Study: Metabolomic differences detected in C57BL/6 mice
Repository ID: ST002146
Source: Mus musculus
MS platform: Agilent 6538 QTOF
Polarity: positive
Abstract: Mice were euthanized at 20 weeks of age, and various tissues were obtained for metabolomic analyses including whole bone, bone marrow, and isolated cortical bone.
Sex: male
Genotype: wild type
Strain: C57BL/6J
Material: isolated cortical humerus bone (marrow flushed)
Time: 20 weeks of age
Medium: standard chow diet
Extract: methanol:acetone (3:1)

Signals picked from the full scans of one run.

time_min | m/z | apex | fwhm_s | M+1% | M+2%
23.71 | 567.882 | 2.0e3 | 86 | - | -
23.71 | 215.119 | 1.7e3 | 15 | - | -
23.71 | 333.150 | 1.6e3 | 11 | - | -
23.71 | 804.829 | 1.6e3 | 14 | - | -
23.71 | 317.116 | 1.5e3 | 102 | - | -
23.73 | 907.817 | 1.8e3 | 64 | 56 | -
23.73 | 804.838 | 1.2e3 | 19 | - | -
23.76 | 252.959 | 2.1e3 | 31 | - | -
23.76 | 228.954 | 1.6e3 | 22 | - | -
23.78 | 828.802 | 4.5e3 | 49 | - | -
23.78 | 106.955 | 2.4e3 | 87 | - | -
23.78 | 291.116 | 2.1e3 | 53 | - | -
23.80 | 635.865 | 1.8e3 | 12 | - | -
23.80 | 172.089 | 1.4e3 | 35 | - | -
23.82 | 116.102 | 2.5e3 | 27 | - | -
23.82 | 120.078 | 2.2e3 | 94 | - | -
23.82 | 213.139 | 1.8e3 | 12 | - | -
23.82 | 746.881 | 1.6e3 | 29 | - | -
23.82 | 337.097 | 1.5e3 | 26 | - | -
23.85 | 228.949 | 2.1e3 | 11 | - | -
23.85 | 165.135 | 1.5e3 | 27 | - | -
23.87 | 120.983 | 7.4e3 | 26 | - | -
23.87 | 203.061 | 2.0e3 | 15 | - | -
23.87 | 310.303 | 1.9e3 | 60 | - | -
23.87 | 596.894 | 1.4e3 | 44 | - | -
23.87 | 153.116 | 1.1e3 | 15 | - | -
23.89 | 718.835 | 1.7e3 | 10 | - | -
23.89 | 453.164 | 1.4e3 | 7 | - | -
23.89 | 950.839 | 1.3e3 | 41 | - | -
23.89 | 650.843 | 1.3e3 | 8 | - | -
23.89 | 693.834 | 1.1e3 | 18 | - | -
23.89 | 736.840 | 1.1e3 | 16 | - | -
23.91 | 341.260 | 1.5e3 | 23 | - | -
23.94 | 420.882 | 6.0e3 | 40 | - | -
23.94 | 666.813 | 1.7e3 | 15 | - | -
23.94 | 635.874 | 1.3e3 | 26 | - | -
23.94 | 761.829 | 1.2e3 | 18 | - | -
23.96 | 217.103 | 7.8e3 | 14 | - | -
23.96 | 413.261 | 1.6e3 | 12 | - | -
23.96 | 596.886 | 1.4e3 | 26 | - | -
23.96 | 387.229 | 1.2e3 | 22 | - | -
23.98 | 269.991 | 2.6e3 | 35 | - | -
23.98 | 870.782 | 1.9e3 | 18 | - | -
23.98 | 198.993 | 1.3e3 | 16 | - | -
23.98 | 406.944 | 1.3e3 | 50 | - | -
23.98 | 174.010 | 1.2e3 | 23 | - | -
24.01 | 254.244 | 2.2e3 | 97 | - | -
24.01 | 369.258 | 2.1e3 | 15 | - | -
24.01 | 190.044 | 1.2e3 | 15 | - | -
24.03 | 379.907 | 1.8e3 | 10 | - | -
24.03 | 317.116 | 1.6e3 | 50 | - | -
24.03 | 240.171 | 1.3e3 | 20 | - | -
24.05 | 437.183 | 3.3e3 | 18 | 44 | -
24.05 | 499.894 | 1.5e3 | 26 | - | -
24.05 | 126.124 | 1.4e3 | 14 | - | -
24.05 | 453.157 | 1.4e3 | 19 | - | -
24.05 | 190.155 | 1.2e3 | 48 | - | -
24.07 | 168.156 | 1.7e3 | 12 | - | -
24.07 | 474.934 | 1.5e3 | 7 | - | -
24.07 | 447.283 | 1.2e3 | 40 | - | -
24.10 | 190.899 | 1.2e3 | 25 | - | -
24.10 | 315.187 | 1.2e3 | 23 | - | -
24.10 | 693.843 | 1.2e3 | 12 | - | -
24.12 | 144.133 | 1.3e3 | 27 | - | -
24.14 | 744.848 | 2.5e3 | 31 | - | -
24.14 | 252.965 | 1.9e3 | 41 | - | -
24.14 | 354.892 | 1.6e3 | 23 | - | -
24.14 | 240.230 | 1.6e3 | 15 | - | -
24.14 | 149.110 | 1.3e3 | 23 | - | -
24.14 | 446.879 | 1.2e3 | 27 | - | -
24.16 | 800.857 | 1.2e3 | 26 | - | -
24.19 | 189.010 | 1.7e3 | 31 | - | -
24.19 | 369.252 | 1.5e3 | 23 | - | -
24.21 | 291.110 | 1.9e3 | 18 | - | -
24.21 | 228.954 | 1.5e3 | 8 | - | -
24.21 | 368.423 | 1.1e3 | 12 | - | -
24.23 | 379.913 | 1.7e3 | 40 | - | -
24.23 | 118.968 | 1.2e3 | 22 | - | -
24.23 | 514.872 | 1.2e3 | 23 | - | -
24.26 | 447.901 | 2.0e3 | 38 | - | -
24.26 | 839.822 | 1.3e3 | 15 | - | -
24.26 | 121.964 | 1.1e3 | 8 | - | -
24.28 | 273.160 | 1.5e3 | 44 | - | -
24.28 | 399.298 | 1.3e3 | 14 | - | -
24.28 | 502.931 | 1.3e3 | 26 | - | -
24.30 | 168.151 | 1.8e3 | 14 | - | -
24.30 | 596.886 | 1.5e3 | 12 | - | -
24.30 | 188.141 | 1.1e3 | 5 | - | -
24.32 | 126.969 | 3.2e3 | 61 | - | -
24.32 | 149.115 | 1.6e3 | 8 | - | -
24.32 | 228.949 | 1.3e3 | 8 | - | -
24.35 | 880.828 | 1.1e3 | 11 | - | -
24.37 | 269.991 | 2.3e3 | 11 | - | -
24.37 | 641.825 | 1.3e3 | 15 | - | -
24.37 | 490.861 | 1.1e3 | 33 | - | -
24.39 | 378.897 | 1.1e3 | 11 | - | -
24.41 | 880.814 | 1.2e3 | 25 | - | -
24.44 | 144.137 | 1.5e3 | 23 | - | -
24.44 | 126.089 | 1.3e3 | 10 | - | -
24.46 | 610.902 | 1.1e3 | 10 | - | -
24.48 | 213.144 | 2.1e3 | 11 | - | -
24.48 | 215.119 | 1.7e3 | 25 | - | -
24.50 | 240.171 | 1.5e3 | 7 | - | -
24.50 | 635.865 | 1.3e3 | 22 | - | -
24.53 | 404.905 | 2.8e3 | 16 | - | -
24.53 | 610.910 | 1.2e3 | 10 | - | -
24.53 | 582.856 | 1.1e3 | 33 | - | -
24.55 | 744.839 | 2.2e3 | 18 | - | -
24.62 | 161.018 | 2.2e3 | 18 | - | -
24.62 | 168.151 | 1.5e3 | 12 | - | -
24.64 | 213.139 | 1.9e3 | 8 | - | -
24.64 | 437.183 | 1.7e3 | 26 | - | -
24.64 | 204.053 | 1.4e3 | 11 | - | -
24.64 | 333.150 | 1.2e3 | 15 | - | -
24.64 | 315.187 | 1.2e3 | 14 | - | -
24.66 | 172.089 | 1.1e3 | 12 | - | -
24.69 | 149.110 | 1.6e3 | 19 | - | -
24.69 | 635.874 | 1.2e3 | 8 | - | -
24.73 | 269.991 | 2.5e3 | 16 | - | -
24.73 | 163.130 | 1.5e3 | 10 | - | -
24.73 | 229.138 | 1.2e3 | 14 | - | -
24.75 | 189.010 | 1.5e3 | 11 | - | -
24.78 | 298.016 | 2.6e3 | 5 | - | -
24.78 | 116.106 | 1.8e3 | 19 | - | -
24.82 | 291.116 | 2.0e3 | 12 | - | -
